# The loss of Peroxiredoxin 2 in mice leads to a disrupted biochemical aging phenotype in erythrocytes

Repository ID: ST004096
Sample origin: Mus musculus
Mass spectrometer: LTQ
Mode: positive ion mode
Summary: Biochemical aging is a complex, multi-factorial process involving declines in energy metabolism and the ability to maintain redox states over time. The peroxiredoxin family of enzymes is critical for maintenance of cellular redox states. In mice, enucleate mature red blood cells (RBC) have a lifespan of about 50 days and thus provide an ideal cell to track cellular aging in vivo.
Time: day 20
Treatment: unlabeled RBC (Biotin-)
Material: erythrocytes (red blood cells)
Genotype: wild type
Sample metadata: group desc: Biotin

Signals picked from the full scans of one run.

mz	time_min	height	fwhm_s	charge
218.2	1.42	7.4e5	2	1
132.1	1.46	3.3e5	2	-
138.2	1.50	1.2e5	2	-
135.1	1.51	4.1e7	2	1
268.9	1.51	1.6e6	2	1
529.0	1.51	1.5e5	2	1
268.2	1.52	1.6e5	3	-
132.2	1.52	5.8e5	2	1
262.2	1.53	8.2e4	2	-
126.1	1.55	1.9e5	2	-
169.1	1.62	1.2e5	5	-
182.1	1.65	9.9e4	2	-
168.1	1.67	1.2e5	7	-
185.1	1.83	8.6e4	2	-
232.1	1.84	1.1e5	2	1
174.1	1.86	2.8e7	2	1
347.0	1.86	8.3e5	2	1
346.3	1.86	3.5e5	1	-
172.2	1.86	1.3e5	2	-
567.9	1.86	9.2e4	2	1
234.0	1.86	9.1e4	5	-
247.1	1.87	1.4e5	2	1
195.2	1.87	1.2e5	20	-
166.1	1.88	3.8e5	2	1
100.1	1.90	1.2e5	2	-
226.0	1.99	1.5e5	2	1
212.0	1.99	1.4e5	9	-
231.1	1.99	8.8e4	2	-
220.1	2.04	2.4e5	2	1
129.1	2.18	9.5e4	2	-
210.1	2.22	1.8e7	2	1
209.3	2.22	1.9e6	3	-
419.0	2.22	9.5e5	2	1
418.2	2.22	3.4e5	2	-
298.1	2.24	1.2e5	2	1
205.1	2.25	9.6e4	2	-
270.0	2.27	1.8e5	2	1
130.2	2.30	9.8e5	8	1
240.0	2.31	1.2e5	4	1
195.9	2.42	1.8e5	62	-
114.1	2.49	4.4e5	2	1
314.1	2.50	1.6e5	2	1
197.0	2.58	3.8e5	2	-
198.0	2.58	1.2e5	2	-
170.1	2.60	1.0e6	2	1
187.0	2.60	5.6e5	2	1
169.1	2.60	4.4e6	2	-
186.0	2.60	2.2e6	2	-
168.2	2.60	9.2e5	2	-
191.1	2.60	3.6e5	2	1
358.9	2.60	2.4e5	2	1
336.8	2.60	1.3e5	2	-
190.1	2.60	8.3e4	2	-
352.9	2.61	1.8e5	2	-
375.0	2.61	1.0e5	2	1
185.1	2.62	9.8e6	2	-
368.8	2.62	2.6e6	2	1
201.9	2.62	2.5e6	2	1
368.0	2.62	8.0e5	2	-
385.5	2.62	4.4e5	2	1
207.1	2.62	3.8e5	2	1
390.9	2.62	3.6e5	2	1
184.2	2.63	6.4e5	2	-
390.2	2.63	1.3e5	2	-
457.1	2.64	7.8e5	3	1
357.5	2.69	9.1e4	2	-
195.1	2.69	8.7e4	6	-
358.2	2.70	1.2e5	2	1
200.1	2.74	5.2e7	2	1
398.7	2.74	1.4e6	2	1
400.7	2.74	7.8e5	2	1
259.9	2.74	8.4e4	2	-
593.7	2.75	1.9e5	3	1
388.2	2.84	8.3e4	2	1
402.2	2.86	1.3e5	2	1
124.1	2.87	9.7e4	25	-
244.0	2.95	1.3e7	2	1
246.0	2.95	1.2e7	2	1
488.7	2.95	2.2e5	1	1
490.7	2.95	1.1e5	2	1
486.7	2.95	9.9e4	2	-
197.1	2.99	2.8e5	2	-
432.2	2.99	8.3e4	2	1
195.9	3.00	2.7e5	4	-
195.1	3.00	1.0e5	46	-
446.2	3.00	9.1e4	2	1
299.1	3.11	7.1e5	2	1
234.0	3.17	5.9e6	2	1
454.9	3.17	6.5e5	2	1
239.1	3.17	5.2e5	2	1
449.6	3.17	3.5e5	2	1
217.1	3.18	2.1e6	2	1
139.1	3.18	1.4e5	3	1
276.0	3.18	9.0e4	2	-
394.5	3.18	8.4e4	6	-
442.0	3.24	1.1e5	2	1
327.0	3.27	4.0e5	2	1
124.1	3.33	8.4e4	22	-
151.1	3.40	1.8e6	2	1
173.1	3.40	1.3e5	4	-
150.2	3.41	1.9e5	3	-
394.4	3.49	8.7e4	4	-
166.1	3.55	9.9e4	6	-
182.2	3.55	2.3e6	2	1
204.1	3.55	5.3e5	3	1
377.2	3.55	2.4e5	2	-
361.7	3.55	2.2e5	1	-
382.8	3.55	1.9e5	3	-
315.0	3.55	8.8e4	2	-
595.0	3.55	8.3e4	2	-
580.1	3.55	8.3e4	2	1
198.0	3.56	2.0e7	2	1
181.1	3.56	7.2e6	2	-
203.1	3.56	1.5e6	3	-
239.9	3.56	1.6e5	2	-
383.9	3.56	9.5e4	2	1
241.0	3.56	8.9e4	1	-
446.9	3.56	8.7e4	4	-
180.2	3.56	8.1e5	2	-
135.1	3.56	7.5e5	4	-
377.7	3.56	5.7e5	2	1
136.2	3.56	2.3e5	4	1
179.2	3.56	9.5e4	3	-
376.5	3.57	2.1e5	4	-
202.1	3.57	2.1e5	2	-
444.9	3.57	8.3e4	3	-
173.0	3.64	1.4e5	95	-
411.4	3.68	8.6e4	11	-
130.2	3.77	1.9e5	2	-
316.0	3.77	1.9e5	2	1
150.1	3.79	1.3e6	2	-
167.0	3.79	1.5e5	3	-
172.2	3.79	1.2e5	2	-
149.1	3.80	1.1e5	10	-
378.0	3.81	2.0e5	2	1
377.0	3.81	1.4e5	2	-
394.5	3.88	9.4e4	3	-
361.2	3.92	1.4e5	2	1
206.1	3.92	1.1e5	2	-
320.0	3.95	1.7e5	2	-
302.1	3.95	1.2e5	2	-
318.1	3.95	8.8e4	2	-
288.2	3.96	2.3e6	2	1
318.9	3.96	2.8e5	2	-
301.2	3.96	1.2e5	2	-
212.0	4.19	1.4e6	2	-
213.0	4.19	4.0e5	2	1
195.2	4.19	3.7e5	2	-
195.9	4.19	1.8e5	53	-
217.1	4.19	1.4e5	2	-
254.0	4.19	1.2e5	2	-
211.4	4.19	3.8e5	3	-
278.2	4.23	1.0e7	2	1
591.0	4.23	8.9e4	1	-
666.2	4.27	2.5e5	2	1
394.4	4.44	8.8e4	7	-
411.3	4.52	8.7e4	8	-
470.1	4.52	1.6e5	2	1
475.2	4.52	9.8e4	2	1
394.4	4.54	2.0e5	3	-
226.0	4.58	1.1e6	2	-
227.0	4.58	3.4e5	2	1
209.1	4.58	1.9e5	2	-
231.1	4.58	1.1e5	2	-
268.1	4.58	9.3e4	2	-
514.2	4.60	8.4e5	2	1
316.3	4.60	3.3e5	2	1
390.0	4.60	1.1e5	2	-
389.0	4.60	9.3e4	2	-
330.9	4.63	5.9e5	2	-
332.0	4.63	2.9e5	2	1
314.2	4.63	2.2e5	2	-
330.0	4.63	1.6e5	3	-
268.2	4.63	1.6e5	2	-
336.2	4.63	1.4e5	2	-
315.1	4.63	1.3e5	2	-
269.2	4.63	1.0e5	2	1
337.2	4.63	9.1e4	2	1
615.3	4.67	2.6e5	2	1
223.0	4.68	3.6e5	2	1
576.5	4.72	8.8e4	2	-
585.4	4.73	9.1e4	2	-
594.1	4.74	1.3e5	3	-
595.1	4.74	1.1e5	3	1
603.1	4.75	1.5e5	2	-
603.9	4.75	1.0e5	3	-
484.2	4.75	8.9e4	2	1
611.9	4.75	2.5e5	2	1
760.2	4.75	9.0e4	2	-
620.6	4.76	3.4e5	2	1
622.5	4.76	1.1e5	2	1
629.4	4.77	2.9e5	2	-
630.4	4.77	2.2e5	2	1
793.3	4.77	1.2e5	2	1
528.3	4.77	1.0e5	2	1
782.3	4.77	8.9e4	2	1
638.3	4.77	3.2e5	2	1
542.4	4.77	1.9e5	2	-
534.8	4.77	1.2e5	2	-
535.7	4.77	1.1e5	2	-
